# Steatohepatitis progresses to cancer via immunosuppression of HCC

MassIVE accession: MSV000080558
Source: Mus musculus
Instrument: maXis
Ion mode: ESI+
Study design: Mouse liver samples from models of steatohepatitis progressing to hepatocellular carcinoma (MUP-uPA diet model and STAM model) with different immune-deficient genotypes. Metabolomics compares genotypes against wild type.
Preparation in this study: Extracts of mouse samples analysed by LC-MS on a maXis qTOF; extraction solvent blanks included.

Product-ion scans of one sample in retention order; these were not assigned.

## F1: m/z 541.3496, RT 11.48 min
541.350 <100%>
539.438 <7%>
539.374 <8%>
539.281 <5%>
538.594 <3%>
538.541 <5%>
521.442 <5%>
484.376 <6%>
399.174 <4%>
379.884 <4%>
367.187 <4%>
300.289 <3%>
289.176 <3%>
235.092 <8%>
234.086 <32%>
233.073 <6%>
217.085 <3%>
206.090 <4%>
193.075 <3%>
175.149 <4%>
165.062 <4%>
151.076 <3%>

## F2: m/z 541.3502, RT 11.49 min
541.345 <100%>
539.431 <10%>
539.366 <10%>
539.299 <9%>
538.320 <12%>
511.435 <9%>
501.194 <9%>
485.280 <7%>
479.204 <7%>
393.935 <8%>
330.245 <9%>
299.072 <8%>
297.268 <8%>
282.266 <9%>
282.240 <9%>
245.034 <11%>
235.090 <20%>
234.084 <64%>
216.090 <6%>
198.940 <6%>
190.001 <7%>
109.099 <6%>

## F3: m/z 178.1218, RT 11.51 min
178.120 <100%>
161.075 <5%>
159.946 <7%>
156.004 <8%>
153.939 <4%>
137.918 <5%>
135.920 <4%>
119.052 <8%>

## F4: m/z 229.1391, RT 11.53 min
229.139 <100%>
184.894 <9%>
149.067 <8%>
144.065 <10%>
142.988 <7%>
118.941 <7%>

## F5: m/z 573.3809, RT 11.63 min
571.432 <10%>
571.365 <4%>
570.580 <9%>
570.457 <7%>
570.411 <6%>
569.427 <5%>
555.519 <4%>
539.495 <4%>
529.339 <4%>
474.182 <4%>
403.150 <5%>
352.251 <17%>
301.298 <5%>
226.947 <4%>
205.104 <5%>
201.161 <4%>
133.099 <4%>
107.088 <4%>
102.073 <5%>
101.071 <100%>
101.049 <6%>
81.076 <4%>

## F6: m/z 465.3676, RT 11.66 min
465.373 <100%>
463.218 <7%>
462.351 <7%>
462.307 <6%>
444.783 <8%>
422.014 <8%>
417.352 <7%>
408.354 <6%>
407.355 <7%>
397.252 <8%>
346.953 <6%>
337.277 <6%>
313.278 <5%>
288.145 <6%>
284.811 <6%>
225.047 <6%>
191.098 <7%>
184.894 <7%>
173.139 <9%>
162.038 <9%>
158.000 <5%>
118.082 <7%>

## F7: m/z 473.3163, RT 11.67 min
473.323 <58%>
471.366 <12%>
470.765 <7%>
463.166 <11%>
449.903 <7%>
433.045 <7%>
417.279 <20%>
417.249 <32%>
409.739 <9%>
362.192 <16%>
361.190 <100%>
361.145 <11%>
337.169 <8%>
326.289 <10%>
306.130 <12%>
305.127 <66%>
299.257 <11%>
249.068 <52%>
149.013 <10%>
131.084 <10%>
124.076 <8%>
101.040 <11%>

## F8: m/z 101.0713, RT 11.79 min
101.073 <100%>
98.009 <21%>

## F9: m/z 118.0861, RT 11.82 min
118.084 <100%>
92.872 <15%>
76.932 <5%>

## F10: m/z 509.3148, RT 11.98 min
509.319 <100%>
507.575 <8%>
507.337 <14%>
507.262 <12%>
506.568 <14%>
506.474 <6%>
506.332 <8%>
471.418 <8%>
439.276 <6%>
437.890 <7%>
429.328 <8%>
380.324 <7%>
365.071 <5%>
340.294 <9%>
334.204 <7%>
294.303 <6%>
276.251 <6%>
229.275 <7%>
216.955 <6%>
213.110 <7%>
173.095 <6%>
142.026 <9%>

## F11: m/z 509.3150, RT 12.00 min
509.320 <100%>
507.532 <10%>
507.267 <8%>
506.882 <12%>
506.563 <29%>
506.442 <10%>
488.517 <10%>
464.366 <8%>
463.371 <9%>
463.248 <9%>
452.075 <10%>
447.242 <8%>
427.312 <11%>
366.888 <8%>
348.124 <11%>
292.028 <8%>
240.902 <11%>
223.165 <8%>
194.050 <15%>
167.017 <12%>
125.091 <9%>
95.086 <8%>

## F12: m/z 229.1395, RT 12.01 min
229.138 <100%>
187.094 <8%>
166.984 <8%>
149.070 <8%>
147.047 <11%>
133.099 <8%>
131.056 <8%>
